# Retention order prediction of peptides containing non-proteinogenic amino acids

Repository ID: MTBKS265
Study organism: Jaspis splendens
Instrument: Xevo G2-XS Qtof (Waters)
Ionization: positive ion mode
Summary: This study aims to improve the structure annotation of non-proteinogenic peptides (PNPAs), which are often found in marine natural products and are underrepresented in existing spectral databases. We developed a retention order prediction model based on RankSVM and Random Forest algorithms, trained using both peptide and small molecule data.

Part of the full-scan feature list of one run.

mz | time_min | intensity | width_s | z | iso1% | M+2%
113.964 | 0.04 | 2.3e2 | 3 | - | - | -
130.967 | 0.06 | 2.4e2 | 1 | - | - | -
141.969 | 0.07 | 5.5e2 | 1 | - | - | -
96.960 | 0.07 | 4.9e2 | 2 | - | - | -
118.941 | 0.08 | 3.8e2 | 2 | - | - | -
163.938 | 0.08 | 3.0e2 | 2 | - | - | -
97.968 | 0.09 | 5.9e2 | 3 | - | - | -
117.942 | 0.09 | 4.5e2 | 1 | - | - | -
146.937 | 0.09 | 2.4e2 | 1 | - | - | -
222.086 | 0.11 | 2.4e2 | 1 | - | - | -
128.950 | 0.11 | 3.3e2 | 2 | - | - | -
118.944 | 0.12 | 3.9e2 | 1 | - | - | -
96.963 | 0.12 | 3.7e2 | 1 | - | - | -
117.941 | 0.12 | 2.5e2 | 3 | - | - | -
97.966 | 0.13 | 5.7e2 | 2 | - | - | -
135.944 | 0.13 | 4.6e2 | 2 | - | - | -
118.941 | 0.13 | 3.8e2 | 1 | - | - | -
143.956 | 0.13 | 2.7e2 | 1 | - | - | -
130.968 | 0.14 | 3.1e2 | 1 | - | - | -
128.952 | 0.15 | 2.6e2 | 1 | - | - | -
130.976 | 0.15 | 2.5e2 | 0 | - | - | -
221.082 | 0.15 | 6.0e2 | 2 | - | - | -
97.976 | 0.17 | 2.9e2 | 1 | - | - | -
97.966 | 0.17 | 5.4e2 | 1 | - | - | -
97.969 | 0.18 | 5.3e2 | 3 | - | - | -
145.925 | 0.18 | 6.0e2 | 1 | - | - | -
143.961 | 0.19 | 3.2e2 | 1 | - | - | -
135.948 | 0.20 | 4.5e2 | 1 | - | - | -
97.968 | 0.20 | 5.7e2 | 3 | - | - | -
163.942 | 0.20 | 3.8e2 | 1 | - | - | -
128.947 | 0.21 | 2.9e2 | 2 | - | - | -
96.961 | 0.21 | 5.2e2 | 3 | - | - | -
128.953 | 0.21 | 2.5e2 | 1 | - | - | -
135.944 | 0.22 | 3.1e2 | 1 | - | - | -
186.953 | 0.23 | 5.8e2 | 2 | - | - | -
143.957 | 0.24 | 3.4e2 | 1 | - | - | -
371.102 | 0.24 | 2.4e2 | 1 | - | - | -
163.939 | 0.24 | 3.0e2 | 2 | - | - | -
97.970 | 0.25 | 4.8e2 | 2 | - | - | -
97.975 | 0.25 | 3.2e2 | 1 | - | - | -
182.964 | 0.26 | 2.4e2 | 1 | - | - | -
135.945 | 0.26 | 5.2e2 | 2 | - | - | -
186.952 | 0.27 | 4.4e2 | 1 | - | - | -
128.950 | 0.27 | 5.0e2 | 2 | - | - | -
96.966 | 0.27 | 2.5e2 | 2 | - | - | -
130.972 | 0.27 | 2.3e2 | 1 | - | - | -
97.968 | 0.27 | 5.8e2 | 5 | - | - | -
163.946 | 0.28 | 3.1e2 | 1 | - | - | -
113.969 | 0.28 | 3.2e2 | 1 | - | - | -
96.961 | 0.29 | 5.8e2 | 2 | - | - | -
135.942 | 0.29 | 3.2e2 | 1 | - | - | -
186.956 | 0.29 | 5.7e2 | 2 | - | - | -
89.942 | 0.29 | 2.3e2 | 1 | - | - | -
118.940 | 0.30 | 3.7e2 | 3 | - | - | -
100.934 | 0.30 | 2.6e2 | 1 | - | - | -
118.943 | 0.31 | 4.5e2 | 2 | - | - | -
130.967 | 0.31 | 4.2e2 | 1 | - | - | -
128.949 | 0.31 | 3.1e2 | 1 | - | - | -
130.963 | 0.31 | 2.6e2 | 1 | - | - | -
163.939 | 0.33 | 3.8e2 | 1 | - | - | -
113.963 | 0.33 | 2.5e2 | 1 | - | - | -
96.964 | 0.33 | 3.8e2 | 1 | - | - | -
143.961 | 0.35 | 2.8e2 | 1 | - | - | -
97.971 | 0.35 | 4.2e2 | 1 | - | - | -
128.949 | 0.35 | 2.8e2 | 1 | - | - | -
163.936 | 0.36 | 2.4e2 | 1 | - | - | -
135.950 | 0.36 | 2.8e2 | 1 | - | - | -
145.939 | 0.37 | 3.4e2 | 1 | - | - | -
96.966 | 0.37 | 2.6e2 | 1 | - | - | -
97.974 | 0.37 | 2.6e2 | 1 | - | - | -
117.938 | 0.38 | 3.7e2 | 1 | - | - | -
97.968 | 0.38 | 4.8e2 | 1 | - | - | -
100.932 | 0.38 | 2.8e2 | 1 | - | - | -
128.950 | 0.39 | 3.2e2 | 3 | - | - | -
146.934 | 0.40 | 2.9e2 | 1 | - | - | -
158.967 | 0.40 | 4.1e2 | 1 | - | - | -
135.942 | 0.40 | 3.1e2 | 1 | - | - | -
163.942 | 0.41 | 2.6e2 | 2 | - | - | -
186.957 | 0.41 | 4.8e2 | 1 | - | - | -
145.955 | 0.42 | 2.4e2 | 1 | - | - | -
163.939 | 0.43 | 2.8e2 | 0 | - | - | -
135.945 | 0.43 | 6.0e2 | 1 | - | - | -
155.987 | 0.44 | 2.3e2 | 1 | - | - | -
130.966 | 0.44 | 2.3e2 | 2 | - | - | -
186.950 | 0.45 | 4.5e2 | 1 | - | - | -
135.951 | 0.45 | 2.9e2 | 1 | - | - | -
117.941 | 0.45 | 3.3e2 | 1 | - | - | -
118.942 | 0.47 | 4.0e2 | 3 | - | - | -
97.971 | 0.47 | 4.0e2 | 1 | - | - | -
143.958 | 0.47 | 2.7e2 | 4 | - | - | -
107.948 | 0.48 | 2.7e2 | 1 | - | - | -
113.967 | 0.48 | 2.9e2 | 1 | - | - | -
128.954 | 0.48 | 4.6e2 | 1 | - | - | -
96.970 | 0.48 | 2.5e2 | 1 | - | - | -
97.975 | 0.48 | 3.1e2 | 1 | - | - | -
223.065 | 0.48 | 2.6e2 | 1 | - | - | -
135.947 | 0.49 | 5.3e2 | 3 | - | - | -
118.944 | 0.49 | 3.2e2 | 2 | 1 | 15 | -
118.940 | 0.49 | 4.2e2 | 1 | - | - | -
96.961 | 0.50 | 4.8e2 | 1 | - | - | -
